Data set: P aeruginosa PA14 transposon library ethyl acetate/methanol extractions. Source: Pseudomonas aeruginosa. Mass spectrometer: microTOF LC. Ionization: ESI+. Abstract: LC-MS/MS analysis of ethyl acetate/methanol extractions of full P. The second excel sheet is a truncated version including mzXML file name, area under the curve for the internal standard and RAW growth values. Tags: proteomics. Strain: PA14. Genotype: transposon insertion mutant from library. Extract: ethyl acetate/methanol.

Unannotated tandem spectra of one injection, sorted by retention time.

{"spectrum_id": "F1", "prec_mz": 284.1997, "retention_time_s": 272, "masses": [146.058,156.075,158.059,159.068,160.074,162.057,172.076,173.076,174.055,175.062,176.071,183.067,184.074,185.080,186.060,188.072,198.091,199.093,212.107,226.126,240.137,268.175], "heights": [0.14,0.07,0.20,0.74,0.11,0.19,0.16,0.09,0.12,0.23,0.09,0.21,0.70,0.25,0.26,0.13,1.00,0.09,0.17,0.09,0.13,0.07]}

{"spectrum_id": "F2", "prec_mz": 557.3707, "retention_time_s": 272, "masses": [162.047,184.082,185.079,186.075,208.917,212.098,246.303,270.186,271.194,272.202,273.202,274.182,284.199,285.208,286.180,287.183,288.193,289.201,296.210,298.218,527.024], "heights": [0.03,0.04,0.04,0.04,0.03,0.04,0.04,1.00,0.15,0.78,0.09,0.06,0.06,0.06,0.64,0.11,0.24,0.11,0.05,0.12,0.03]}

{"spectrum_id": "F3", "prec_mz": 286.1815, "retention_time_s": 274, "masses": [144.046,146.059,158.060,159.068,160.072,162.054,172.076,173.078,174.057,175.062,176.068,183.069,184.075,185.083,186.083,188.071,198.091,199.097,212.107,240.140,284.201,286.181], "heights": [0.05,0.06,0.11,0.75,0.12,0.21,0.29,0.05,0.05,0.37,0.08,0.12,0.35,0.09,0.12,0.16,0.41,0.11,0.09,0.05,0.23,1.00]}

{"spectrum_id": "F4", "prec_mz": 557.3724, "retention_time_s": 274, "masses": [159.066,184.072,188.072,229.118,270.188,271.090,271.190,272.201,273.206,284.199,285.207,286.182,287.187,288.198,289.200,374.395], "heights": [0.06,0.05,0.03,0.04,1.00,0.03,0.37,0.77,0.21,0.15,0.03,0.43,0.09,0.38,0.12,0.04]}

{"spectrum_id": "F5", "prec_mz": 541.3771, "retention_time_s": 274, "masses": [270.187,271.188,272.202,273.204], "heights": [1.00,0.17,0.61,0.08]}

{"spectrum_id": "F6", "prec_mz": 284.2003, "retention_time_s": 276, "masses": [145.054,146.060,156.080,158.061,159.069,160.072,162.055,172.075,174.057,175.062,183.068,184.075,185.082,186.059,188.074,198.092,199.095,202.089,212.106,226.124,240.137,284.201], "heights": [0.09,0.19,0.10,0.22,0.74,0.16,0.33,0.46,0.14,0.37,0.40,0.77,0.29,0.43,0.16,1.00,0.25,0.12,0.27,0.16,0.24,0.82]}

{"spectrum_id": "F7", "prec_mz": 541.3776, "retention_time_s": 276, "masses": [270.186,271.188,272.202,273.206], "heights": [0.95,0.14,1.00,0.16]}

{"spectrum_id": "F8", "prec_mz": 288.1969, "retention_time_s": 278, "masses": [146.059,147.066,158.059,159.068,160.072,162.055,172.075,174.054,175.062,176.069,183.068,184.074,185.082,186.078,188.071,198.091,199.093,202.085,212.104,214.115,286.182,288.197], "heights": [0.03,0.04,0.03,0.31,0.04,0.06,0.07,0.02,0.21,0.04,0.03,0.09,0.04,0.04,0.08,0.09,0.04,0.02,0.02,0.02,0.21,1.00]}

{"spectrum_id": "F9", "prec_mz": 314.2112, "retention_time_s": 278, "masses": [144.044,146.055,158.061,159.067,160.071,162.053,168.082,172.076,173.079,174.053,175.063,184.074,186.082,188.072,196.076,198.084,199.094,202.084,225.121,226.126,230.115,314.211], "heights": [0.15,0.11,0.25,0.65,0.24,0.19,0.09,0.42,0.22,0.09,0.25,0.46,0.08,0.17,0.11,0.13,0.16,0.16,0.08,0.12,0.13,1.00]}

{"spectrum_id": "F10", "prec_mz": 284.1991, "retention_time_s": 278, "masses": [130.066,146.059,158.060,159.068,160.074,162.054,172.076,174.057,175.062,176.070,183.067,184.074,185.083,186.056,188.067,198.091,199.098,200.069,212.106,226.120,240.137,284.201], "heights": [0.15,0.20,0.21,0.43,0.21,0.17,0.25,0.14,0.71,0.10,0.21,0.69,0.23,0.64,0.14,1.00,0.13,0.10,0.19,0.12,0.18,0.29]}

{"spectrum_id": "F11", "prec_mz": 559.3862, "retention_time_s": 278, "masses": [263.136,270.189,271.187,272.199,273.204,286.179,287.180,288.196,289.197,301.067,347.169,402.172], "heights": [0.03,0.13,0.12,1.00,0.09,0.15,0.06,0.39,0.08,0.03,0.03,0.03]}

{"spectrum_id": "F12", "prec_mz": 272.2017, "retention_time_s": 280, "masses": [146.062,158.061,159.068,160.069,168.080,172.078,173.080,174.083,175.061,184.075,185.081,186.061,188.075,214.119,270.186,272.202], "heights": [0.01,0.01,0.35,0.04,0.01,0.20,0.05,0.01,0.04,0.14,0.07,0.02,0.02,0.01,0.20,1.00]}

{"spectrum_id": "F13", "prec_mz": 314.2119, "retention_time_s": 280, "masses": [158.059,159.068,160.075,162.056,170.063,172.077,173.080,174.049,175.064,176.074,183.069,184.077,185.083,186.090,188.069,196.077,198.087,202.089,210.091,212.104,245.104,314.212], "heights": [0.12,0.47,0.14,0.08,0.05,0.25,0.10,0.06,0.08,0.05,0.07,0.16,0.07,0.07,0.09,0.11,0.06,0.09,0.05,0.09,0.06,1.00]}

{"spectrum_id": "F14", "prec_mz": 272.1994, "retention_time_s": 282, "masses": [146.057,147.066,159.069,160.071,168.077,172.075,173.083,174.051,175.062,176.065,184.076,185.079,186.064,187.061,188.067,192.052,198.084,214.127,240.139,242.794,270.181,272.201], "heights": [0.05,0.02,0.29,0.05,0.05,0.16,0.05,0.02,0.11,0.02,0.14,0.10,0.07,0.04,0.04,0.02,0.03,0.02,0.02,0.02,0.37,1.00]}

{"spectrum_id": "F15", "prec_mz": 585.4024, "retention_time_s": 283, "masses": [159.063,162.055,185.085,203.026,212.098,272.203,286.180,288.200,289.200,296.206,297.200,298.217,299.219,300.200,301.204,303.150,332.030,391.141,582.294], "heights": [0.04,0.03,0.03,0.05,0.03,0.06,0.04,0.48,0.04,0.09,0.04,1.00,0.16,0.05,0.03,0.03,0.04,0.04,0.03]}

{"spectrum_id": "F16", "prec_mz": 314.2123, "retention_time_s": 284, "masses": [130.063,146.060,158.058,159.067,160.071,162.054,172.075,173.080,174.054,175.063,176.065,184.075,185.085,186.090,188.068,196.071,198.091,202.088,216.098,296.203,312.203,314.212], "heights": [0.05,0.05,0.15,0.52,0.16,0.13,0.38,0.07,0.09,0.20,0.10,0.16,0.06,0.11,0.14,0.06,0.11,0.04,0.04,0.09,0.05,1.00]}

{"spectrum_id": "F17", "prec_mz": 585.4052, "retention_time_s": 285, "masses": [159.074,168.016,200.102,211.115,270.188,284.190,288.194,289.199,296.197,297.214,298.215,299.220,300.211,314.214,379.169,535.278], "heights": [0.03,0.03,0.04,0.04,0.04,0.03,0.48,0.08,0.15,0.04,1.00,0.25,0.03,0.03,0.04,0.03]}

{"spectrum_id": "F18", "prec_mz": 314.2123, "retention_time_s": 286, "masses": [132.040,146.058,158.059,159.066,160.073,162.055,172.075,173.079,175.061,183.069,184.074,185.081,186.085,188.069,196.076,198.092,210.089,212.109,216.102,224.108,296.200,314.211], "heights": [0.06,0.06,0.12,0.60,0.13,0.13,0.34,0.06,0.25,0.07,0.20,0.06,0.08,0.09,0.06,0.09,0.08,0.06,0.06,0.05,0.10,1.00]}

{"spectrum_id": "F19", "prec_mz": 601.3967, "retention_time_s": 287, "masses": [146.024,160.065,175.068,184.072,185.085,198.105,229.155,286.175,288.193,289.196,290.206,296.187,310.182,312.203,314.208,315.221,534.261,559.480], "heights": [0.04,0.04,0.05,0.03,0.04,0.04,0.04,0.05,0.31,0.09,0.03,0.05,0.04,0.09,1.00,0.19,0.05,0.04]}

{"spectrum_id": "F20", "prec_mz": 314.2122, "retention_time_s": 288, "masses": [146.059,158.060,159.067,160.074,162.054,172.074,173.081,175.062,184.074,185.083,186.090,188.071,189.070,196.075,198.091,200.101,210.091,212.106,216.098,296.196,312.220,314.211], "heights": [0.09,0.06,0.27,0.17,0.09,0.31,0.08,0.13,0.23,0.05,0.06,0.07,0.04,0.06,0.10,0.05,0.05,0.06,0.07,0.09,0.04,1.00]}

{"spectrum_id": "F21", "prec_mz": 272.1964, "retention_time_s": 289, "masses": [93.058,120.038,145.055,147.058,159.068,160.064,168.081,172.074,173.080,175.057,184.075,185.081,186.074,187.066,188.065,192.069,201.086,218.080,252.908,258.145,270.183,272.200], "heights": [0.05,0.07,0.05,0.10,0.27,0.12,0.04,0.12,0.05,0.22,0.27,0.21,0.05,0.04,0.18,0.05,0.06,0.05,0.05,0.06,0.44,1.00]}

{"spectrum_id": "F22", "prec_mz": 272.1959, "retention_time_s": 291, "masses": [146.061,159.065,172.075,175.064,184.075,185.082,186.086,188.072,199.103,200.083,202.082,228.095,270.190,272.197], "heights": [0.10,0.44,0.19,0.21,0.33,0.18,0.06,0.13,0.07,0.08,0.08,0.09,0.37,1.00]}

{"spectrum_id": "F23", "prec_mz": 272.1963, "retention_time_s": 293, "masses": [136.050,159.066,172.076,173.085,174.059,175.065,176.067,184.078,185.087,186.054,189.087,198.097,200.106,215.098,228.114,270.186,272.197], "heights": [0.05,0.44,0.16,0.07,0.05,0.22,0.10,0.13,0.26,0.17,0.05,0.05,0.07,0.05,0.07,0.47,1.00]}

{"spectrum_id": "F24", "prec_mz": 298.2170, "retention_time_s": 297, "masses": [145.052,158.059,159.067,160.074,168.079,169.105,172.076,173.079,183.070,184.075,185.081,186.089,187.092,188.068,198.093,210.095,296.198,298.217], "heights": [0.02,0.02,0.52,0.04,0.03,0.02,0.28,0.08,0.03,0.24,0.11,0.09,0.05,0.02,0.04,0.03,0.07,1.00]}

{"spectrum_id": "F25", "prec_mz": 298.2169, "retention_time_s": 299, "masses": [158.063,159.067,160.071,168.079,169.085,172.076,173.081,175.066,177.066,184.075,185.081,186.092,196.076,197.086,198.088,199.095,200.102,210.096,214.122,228.143,296.200,298.217], "heights": [0.03,0.33,0.05,0.03,0.01,0.16,0.02,0.01,0.01,0.33,0.16,0.09,0.02,0.01,0.02,0.01,0.02,0.04,0.01,0.02,0.08,1.00]}

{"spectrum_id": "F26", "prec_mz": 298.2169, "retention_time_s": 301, "masses": [146.062,158.058,159.069,160.074,168.078,170.069,172.076,173.080,175.062,184.076,185.082,186.090,196.075,198.092,199.104,210.096,211.095,212.106,242.152,296.206,298.217], "heights": [0.01,0.01,0.33,0.03,0.03,0.02,0.18,0.06,0.01,0.32,0.15,0.11,0.02,0.05,0.02,0.03,0.02,0.02,0.01,0.05,1.00]}

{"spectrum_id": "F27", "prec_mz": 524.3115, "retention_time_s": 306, "masses": [71.047,85.025,87.041,98.978,124.991,136.154,153.127,169.050,174.017,183.105,187.060,209.073,211.132,212.111,239.113,313.131,329.161,339.176,357.188,381.260,395.870,452.959], "heights": [0.09,0.07,0.07,0.08,0.08,0.07,0.28,0.12,0.10,0.07,0.19,0.07,0.76,0.09,0.08,0.07,0.08,0.09,0.96,1.00,0.07,0.07]}

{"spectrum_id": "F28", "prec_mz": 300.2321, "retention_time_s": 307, "masses": [159.067,160.071,168.079,172.076,173.085,184.075,185.083,186.091,198.088,298.216,300.233], "heights": [0.35,0.05,0.03,0.16,0.05,0.22,0.16,0.03,0.03,0.65,1.00]}

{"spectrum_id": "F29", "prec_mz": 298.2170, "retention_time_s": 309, "masses": [130.065,156.076,158.061,159.068,160.074,168.079,169.085,172.075,173.078,176.074,184.076,185.083,186.089,198.090,199.098,200.105,228.141,298.218], "heights": [0.01,0.01,0.01,0.28,0.01,0.06,0.01,0.13,0.07,0.01,0.31,0.22,0.07,0.04,0.02,0.01,0.01,1.00]}

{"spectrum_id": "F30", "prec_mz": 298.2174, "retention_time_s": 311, "masses": [158.062,159.068,160.074,168.081,172.075,173.080,184.075,185.082,186.088,187.098,198.089,199.096,214.119,298.218], "heights": [0.01,0.27,0.03,0.05,0.23,0.04,0.35,0.20,0.07,0.02,0.04,0.01,0.01,1.00]}
